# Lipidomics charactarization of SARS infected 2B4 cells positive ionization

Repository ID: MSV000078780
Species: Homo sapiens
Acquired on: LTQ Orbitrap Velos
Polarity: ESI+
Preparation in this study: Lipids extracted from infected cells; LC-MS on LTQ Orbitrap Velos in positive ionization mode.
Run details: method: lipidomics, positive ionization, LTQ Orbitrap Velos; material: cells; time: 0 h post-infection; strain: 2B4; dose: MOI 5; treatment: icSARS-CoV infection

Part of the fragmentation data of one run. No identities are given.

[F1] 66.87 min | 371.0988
                mz  RelativeIntensity
-------------------------------------
           91.0571                 17
          149.0441                 11
          151.0408                  3
          167.0544                  3
          266.9981                  6
          268.9771                  8
          281.0494                  5
          283.0461                  2
          285.0081                100
          299.0601                  8
          301.0576                  3
          355.0679                 18

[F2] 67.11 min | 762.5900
                mz  RelativeIntensity
-------------------------------------
          184.0168                100
          185.0246                 21
          186.0464                  9
          378.3077                  3
          577.5361                 34
          621.6541                  3

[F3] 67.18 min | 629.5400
                mz  RelativeIntensity
-------------------------------------
          163.1812                  4
          187.1481                  3
          203.1730                  3
          267.3268                  5
          270.2547                  3
          271.2059                  9
          289.1982                  6
          327.3109                  2
          339.2824                  3
          341.2895                100
          342.3098                 40
          343.2856                 25
          345.2557                 22
          611.5585                  5

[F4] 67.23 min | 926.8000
                mz  RelativeIntensity
-------------------------------------
          577.5850                  8
          578.5953                 19
          579.5757                 19
          603.5916                  5
          604.6140                 13
          605.6058                 15
          625.5925                  5
          626.5881                 17
          627.5766                 19
          652.6119                 13
          653.6269                 16
          891.8735                  5
          909.8458                100
          910.5572                  4

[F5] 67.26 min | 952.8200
                mz  RelativeIntensity
-------------------------------------
          313.1830                  3
          603.5689                  7
          604.5691                 23
          605.5699                 24
          651.5465                  8
          652.5530                 26
          653.5545                 34
          917.8368                  5
          935.8257                100

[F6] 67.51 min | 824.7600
                mz  RelativeIntensity
-------------------------------------
          523.5436                 30
          524.5312                 82
          525.5106                 75
          526.1598                  3
          549.5562                 26
          550.5418                 80
          551.5398                100
          552.5606                  7
          553.5807                  7
          577.5899                 19
          578.5859                 74
          579.5844                 99
          806.7763                  3
          807.7936                 23

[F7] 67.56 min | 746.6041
                mz  RelativeIntensity
-------------------------------------
          184.0033                100
          184.8721                  3
          605.5725                 58
          703.5074                 12

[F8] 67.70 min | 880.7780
                mz  RelativeIntensity
-------------------------------------
          535.5293                100
          576.5209                  8
          597.5186                 85
          598.5259                 86
          599.5199                 30
          600.5175                 26
          609.5452                 15
          621.5247                 10
          623.5396                 47
          624.5498                 30
          625.5296                 31
          626.5395                 30
          821.6722                 12
          863.7864                 53

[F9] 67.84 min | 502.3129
                mz  RelativeIntensity
-------------------------------------
          264.2755                  6
          359.2380                  3
          361.2892                 29
          415.2806                  8
          427.4500                  2
          431.4275                  3
          445.4965                  3
          467.4614                  2
          484.1704                 21
          485.3465                100
          486.2245                  3

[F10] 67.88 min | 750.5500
                mz  RelativeIntensity
-------------------------------------
          184.0002                  3
          359.2864                  6
          361.2427                 15
          364.2583                100
          365.3030                  6
          387.2819                 39
          390.2570                 58
          392.3447                 21
          609.5419                  8
          626.6043                  4
          707.5286                  6
          732.5823                 28

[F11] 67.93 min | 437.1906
                mz  RelativeIntensity
-------------------------------------
          237.1204                  8
          241.1670                 10
          301.2379                 10
          325.1635                 12
          352.3442                  7
          377.2576                 10
          381.2988                 18
          395.7378                  8
          402.3867                  8
          409.3669                  8
          418.3636                 13
          419.3536                100
          420.4115                 26
          428.1240                 13

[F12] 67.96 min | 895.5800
                mz  RelativeIntensity
-------------------------------------
          340.0001                  8
          341.9769                  8
          501.5392                 55
          502.5135                 36
          503.5308                 77
          519.5206                 78
          520.5950                 58
          521.5492                100
          550.6074                  7
          611.8948                  6
          612.6755                  8
          613.5054                  8
          877.8947                 11
          878.5958                 25

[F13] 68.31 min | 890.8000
                mz  RelativeIntensity
-------------------------------------
          576.5418                  9
          577.6224                 12
          589.5579                 25
          590.5544                 87
          591.5490                100
          593.6073                  5
          603.5544                 15
          604.5697                 43
          605.5829                 54
          617.5486                  8
          618.6415                  8
          619.5761                 13
          855.8673                  5
          873.8367                 56

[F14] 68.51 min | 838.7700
                mz  RelativeIntensity
-------------------------------------
          537.5224                 19
          538.5148                 36
          539.5246                 40
          551.5285                 29
          552.5407                 33
          553.5353                 38
          563.5223                 23
          564.5388                 81
          565.5331                100
          578.5480                 27
          579.5503                 35
          593.5867                 17
          653.5944                 20
          821.8117                 18

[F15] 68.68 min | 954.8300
                mz  RelativeIntensity
-------------------------------------
          605.5876                  7
          606.5879                 20
          607.5973                 20
          627.5795                  4
          633.6129                  3
          651.5361                  3
          652.5756                 13
          653.5842                 20
          654.5876                 12
          655.6071                 16
          680.6129                  3
          681.6219                  5
          919.8571                  5
          937.8620                100

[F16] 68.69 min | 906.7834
                mz  RelativeIntensity
-------------------------------------
          105.9716                 13
          180.8113                 13
          182.1557                 12
          184.0724                100
          305.9468                 13
          426.1452                 14
          552.4927                 14
          605.5391                 29
          607.5494                 17
          628.5330                 20
          650.5123                 52
          655.6262                 17
          701.5316                 12
          894.1506                 19

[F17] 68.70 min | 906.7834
                mz  RelativeIntensity
-------------------------------------
          574.5402                  7
          603.5618                  8
          604.5783                 30
          605.5579                 79
          606.5401                100
          607.5589                 66
          622.5649                  7
          623.5410                  6
          624.5228                  5
          625.5179                 45
          649.5379                 19
          650.5196                 20
          888.9273                  5
          889.8017                 51

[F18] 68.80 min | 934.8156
                mz  RelativeIntensity
-------------------------------------
          589.5958                 96
          624.6359                 21
          626.6750                 17
          630.7505                 19
          635.4236                 24
          649.6223                 37
          650.6352                 19
          651.6099                 63
          652.6448                 68
          653.5632                 26
          674.6323                 67
          675.6514                 42
          916.8986                 21
          917.9647                100

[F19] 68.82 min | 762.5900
                mz  RelativeIntensity
-------------------------------------
          184.0154                100
          185.0194                 25
          186.0097                 10
          378.3102                  3
          577.5556                 26
          621.6721                  3

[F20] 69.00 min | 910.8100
                mz  RelativeIntensity
-------------------------------------
          282.9603                 22
          313.2689                 13
          579.6127                 17
          580.5502                 25
          625.6047                 16
          626.5981                 28
          627.5523                 19
          628.5298                 26
          649.5247                 18
          650.5333                100
          653.5431                 12
          654.5444                 23
          892.7615                 26
          910.7968                 65

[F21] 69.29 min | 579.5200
                mz  RelativeIntensity
-------------------------------------
          137.0753                 15
          151.0467                 14
          239.1887                100
          240.1819                 38
          247.1977                 13
          248.1883                 16
          249.2327                 21
          265.2230                 41
          266.2347                 72
          267.2332                 90
          314.2553                 20
          322.2728                 16
          505.5619                 16
          571.0743                 17

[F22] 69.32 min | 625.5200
                mz  RelativeIntensity
-------------------------------------
          171.0452                  4
          185.1618                  4
          199.1564                  4
          239.1594                  5
          269.2347                  9
          295.1341                  6
          313.3182                 19
          339.2658                100
          340.3035                  4
          341.2517                 19
          369.2769                 11
          551.5939                  4
          607.5179                  7
          608.3099                  5

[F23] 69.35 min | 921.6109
                mz  RelativeIntensity
-------------------------------------
          340.0621                  8
          375.4548                  2
          529.5744                 83
          547.5760                100
          548.6937                  2
          591.7018                  3
          611.6349                  4
          617.6948                  5
          625.5651                 14
          639.6072                 26
          903.6995                  3
          904.5781                 11

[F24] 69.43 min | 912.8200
                mz  RelativeIntensity
-------------------------------------
          121.0334                  7
          184.0722                 27
          264.7085                  7
          283.0175                100
          284.0213                 26
          289.2497                  8
          458.6833                  7
          553.5079                  9
          627.5340                  9
          628.5336                 18
          630.5456                 12
          652.5479                  8
          655.5564                  8
          912.8090                 23

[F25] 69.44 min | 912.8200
                mz  RelativeIntensity
-------------------------------------
          283.0105                 26
          563.5444                 14
          606.7007                 19
          627.6555                 41
          628.5751                 95
          629.6151                 17
          630.6796                 29
          651.6333                 15
          652.6002                100
          653.5911                 12
          656.5783                 23
          894.8282                 85
          895.8942                 71
          912.8161                 44

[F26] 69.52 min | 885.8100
                mz  RelativeIntensity
-------------------------------------
          537.5526                 20
          538.5507                 32
          564.5633                  7
          601.5754                 11
          603.5378                  7
          611.6136                  7
          612.5646                 15
          625.5403                  7
          626.5562                  7
          628.5629                  4
          629.5675                  5
          867.8981                 10
          868.8273                100
          885.7986                  7

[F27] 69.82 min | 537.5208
                mz  RelativeIntensity
-------------------------------------
          127.1488                  5
          141.0407                  7
          155.1496                  8
          225.1588                 19
          239.1838                  9
          263.2877                  7
          281.2862                 43
          282.0806                 13
          297.2625                 11
          308.3509                  6
          504.1018                 26
          505.1077                  9
          520.0363                100
          521.0964                 29

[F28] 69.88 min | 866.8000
                mz  RelativeIntensity
-------------------------------------
          552.5662                 20
          553.5380                 17
          564.5463                 35
          565.5557                 58
          566.5673                 61
          567.5845                 65
          578.5903                 52
          579.5749                 65
          580.5818                 21
          581.5997                 21
          591.5832                 21
          592.5847                 82
          593.5789                100
          849.8305                 24

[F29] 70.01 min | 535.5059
                mz  RelativeIntensity
-------------------------------------
          123.0572                 14
          135.0759                 14
          141.1249                 13
          149.0840                 14
          155.0575                 13
          225.2499                 22
          237.2441                 24
          281.2346                 90
          295.2606                 19
          307.2904                 67
          503.1151                 45
          517.4012                 14
          518.4291                 15
          519.1669                100

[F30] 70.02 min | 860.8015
                mz  RelativeIntensity
-------------------------------------
          153.9450                  4
          158.9081                  3
          184.0725                100
          185.0765                 13
          236.0286                  9
          247.1567                  4
          283.0170                 28
          334.8160                  5
          341.7672                  4
          356.2352                  4
          402.8018                  4
          479.5335                  4
          705.7775                  5
          829.2951                  4
